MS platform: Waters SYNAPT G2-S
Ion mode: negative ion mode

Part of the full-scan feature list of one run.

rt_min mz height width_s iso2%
6.67 279.124 1.0e3 18 -
6.67 343.140 8.3e2 5 -
6.67 373.260 7.9e2 3 -
6.67 527.034 6.8e2 5 -
6.67 425.218 5.8e2 5 -
6.67 209.118 5.7e2 11 -
6.67 499.182 5.0e2 14 -
6.67 361.166 4.3e2 10 -
6.67 513.272 3.1e2 11 -
6.67 251.165 3.1e2 6 -
6.67 324.144 3.1e2 7 -
6.67 399.166 3.0e2 5 -
6.69 402.171 2.8e3 5 -
6.69 404.175 2.0e3 5 -
6.69 397.061 1.6e3 9 -
6.69 437.182 1.4e3 4 -
6.69 443.194 1.2e3 8 -
6.69 267.160 1.0e3 6 -
6.69 264.127 7.1e2 5 -
6.69 179.107 6.6e2 3 -
6.69 602.229 5.3e2 19 -
6.69 241.018 5.2e2 10 -
6.69 514.075 4.2e2 29 -
6.69 393.155 3.5e2 21 -
6.69 395.009 2.9e2 8 -
6.71 417.213 3.7e3 4 -
6.71 299.096 1.4e3 8 -
6.71 447.224 1.4e3 4 -
6.71 509.240 1.1e3 7 -
6.71 551.324 8.3e2 5 -
6.71 243.160 6.9e2 3 -
6.71 263.129 6.1e2 4 -
6.71 383.207 4.9e2 24 -
6.71 334.011 4.9e2 18 -
6.72 427.198 3.6e3 5 -
6.72 265.145 1.6e3 4 -
6.72 451.198 1.0e3 10 -
6.72 368.154 7.2e2 8 -
6.72 278.141 5.3e2 7 -
6.72 365.198 3.9e2 16 -
6.74 199.134 2.0e3 5 -
6.74 294.172 8.2e2 5 -
6.74 241.144 7.1e2 9 -
6.74 333.155 5.2e2 9 -
6.74 362.112 3.5e2 6 -
6.74 320.128 2.9e2 10 -
6.76 553.104 2.6e3 29 -
6.76 183.139 1.2e3 8 -
6.76 456.171 8.6e2 7 -
6.76 483.187 6.6e2 4 -
6.76 539.249 6.5e2 5 -
6.76 445.080 4.8e2 9 -
6.76 365.195 4.2e2 12 -
6.76 313.124 3.0e2 8 -
6.76 400.181 3.0e2 7 -
6.78 268.156 5.0e3 5 -
6.78 544.296 4.9e3 7 12
6.78 403.234 4.3e3 6 -
6.78 363.218 1.4e3 9 -
6.78 345.156 1.4e3 6 -
6.78 385.150 6.9e2 6 -
6.78 589.316 5.8e2 5 -
6.78 239.129 5.2e2 8 -
6.78 258.992 5.1e2 71 -
6.80 621.328 2.7e3 6 -
6.80 363.150 1.7e3 8 -
6.80 319.122 1.3e3 17 -
6.80 402.157 1.1e3 5 -
6.80 356.154 9.3e2 7 -
6.80 409.188 8.9e2 7 -
6.80 276.128 7.0e2 15 -
6.80 248.130 7.0e2 11 -
6.80 391.180 6.9e2 8 -
6.80 497.239 6.5e2 6 -
6.80 371.208 4.5e2 10 -
6.80 357.153 4.1e2 12 -
6.80 529.268 4.0e2 10 -
6.80 575.086 4.0e2 19 -
6.80 351.182 3.1e2 7 -
6.82 270.172 2.7e3 5 -
6.82 377.176 2.0e3 7 -
6.82 376.998 1.5e3 8 -
6.82 390.197 6.6e2 8 -
6.82 441.214 6.1e2 10 -
6.82 297.040 4.9e2 10 -
6.82 323.186 3.2e2 18 -
6.82 366.002 3.2e2 25 -
6.82 555.105 2.9e2 22 -
6.84 296.187 4.0e3 4 -
6.84 341.161 3.0e3 4 -
6.84 294.111 2.9e3 3 -
6.84 328.123 2.7e3 3 -
6.84 330.138 2.7e3 4 -
6.84 275.005 1.9e3 10 -
6.84 257.082 1.8e3 3 -
6.84 162.023 1.4e3 5 -
6.84 454.155 1.4e3 6 -
6.84 487.196 9.3e2 4 -
6.84 397.221 9.1e2 4 -
6.84 449.184 5.2e2 3 -
6.84 391.151 4.7e2 23 -
6.84 301.082 4.3e2 11 -
6.84 389.219 3.8e2 13 -
6.84 130.087 3.8e2 8 -
6.84 354.139 3.5e2 7 -
6.84 473.148 2.9e2 5 -
6.86 439.198 3.2e3 4 -
6.86 157.086 1.8e3 9 -
6.86 526.286 6.7e2 6 -
6.86 269.176 5.3e2 9 -
6.86 317.069 4.5e2 11 -
6.86 295.156 3.6e2 11 -
6.86 348.185 3.4e2 12 -
6.87 399.203 2.6e3 3 -
6.87 551.252 1.1e3 6 -
6.87 169.123 5.8e2 8 -
6.87 294.132 5.1e2 5 -
6.87 555.046 3.7e2 48 -
6.87 548.022 3.3e2 6 -
6.87 457.208 3.1e2 12 -
6.87 343.086 3.0e2 10 -
6.89 397.062 3.4e3 5 -
6.89 347.165 2.0e3 6 -
6.89 289.021 2.0e3 9 -
6.89 429.250 1.8e3 5 -
6.89 201.113 1.5e3 5 -
6.89 955.457 1.4e3 12 -
6.89 427.233 9.5e2 4 -
6.89 359.186 7.1e2 6 -
6.89 395.140 7.0e2 8 -
6.89 361.144 4.6e2 18 -
6.89 351.054 3.1e2 11 -
6.91 327.218 4.4e3 11 -
6.91 325.124 2.4e3 3 -
6.91 228.160 2.0e3 7 -
6.91 300.124 1.2e3 4 -
6.91 413.220 1.0e3 5 -
6.91 239.166 9.3e2 4 -
6.91 231.033 8.3e2 12 -
6.91 425.221 5.9e2 6 -
6.91 419.229 5.7e2 9 -
6.91 369.228 3.8e2 15 -
6.91 360.188 3.6e2 5 -
6.92 427.071 3.0e3 8 -
6.92 381.192 1.2e3 17 -
6.92 268.037 9.8e2 11 -
6.92 251.096 5.9e2 14 -
6.92 347.185 4.8e2 8 -
6.92 395.207 4.8e2 9 -
6.92 449.221 4.4e2 14 -
6.92 224.047 4.2e2 8 -
6.92 223.039 3.8e2 15 -
6.92 195.045 3.5e2 14 -
6.92 463.196 3.1e2 17 -
6.92 433.241 3.0e2 9 -
6.94 266.140 2.4e3 7 -
6.94 229.144 1.9e3 6 -
6.94 262.146 1.8e3 6 -
6.94 271.156 1.7e3 5 -
6.94 288.001 1.3e3 10 -
6.94 431.230 1.3e3 8 -
6.94 345.156 9.0e2 6 -
6.94 393.157 7.2e2 5 -
6.94 361.003 6.6e2 10 -
6.94 455.192 5.7e2 7 -
6.94 310.167 5.2e2 6 -
6.94 297.117 4.6e2 7 -
6.96 319.177 2.1e3 4 -
6.96 193.035 1.4e3 5 -
6.96 369.156 1.2e3 5 -
6.96 499.721 5.8e2 13 -
6.96 211.098 4.7e2 5 -
6.96 323.152 4.7e2 11 -
6.96 273.078 3.7e2 13 -
6.96 257.176 2.9e2 8 -
6.99 215.129 2.7e3 6 -
6.99 331.249 1.9e3 6 -
6.99 351.219 1.4e3 6 -
6.99 582.273 1.0e3 9 -
6.99 385.224 8.8e2 6 -
6.99 370.170 8.0e2 6 -
6.99 517.286 7.0e2 8 -
6.99 407.171 6.6e2 6 -
6.99 403.236 6.3e2 11 -
6.99 393.031 5.9e2 9 -
6.99 547.239 5.7e2 8 -
6.99 349.201 5.6e2 8 -
6.99 588.214 5.4e2 14 -
6.99 195.069 4.3e2 12 -
6.99 182.999 3.1e2 10 -
7.00 401.218 3.1e3 5 -
7.00 290.143 2.2e3 8 -
7.00 314.107 1.1e3 9 -
7.00 367.177 7.8e2 14 -
7.00 348.185 6.2e2 6 -
7.00 314.053 5.3e2 11 -
7.00 634.235 4.1e2 8 -
7.02 411.164 3.4e3 5 -
7.02 328.123 2.8e3 8 -
7.02 443.229 1.7e3 6 -
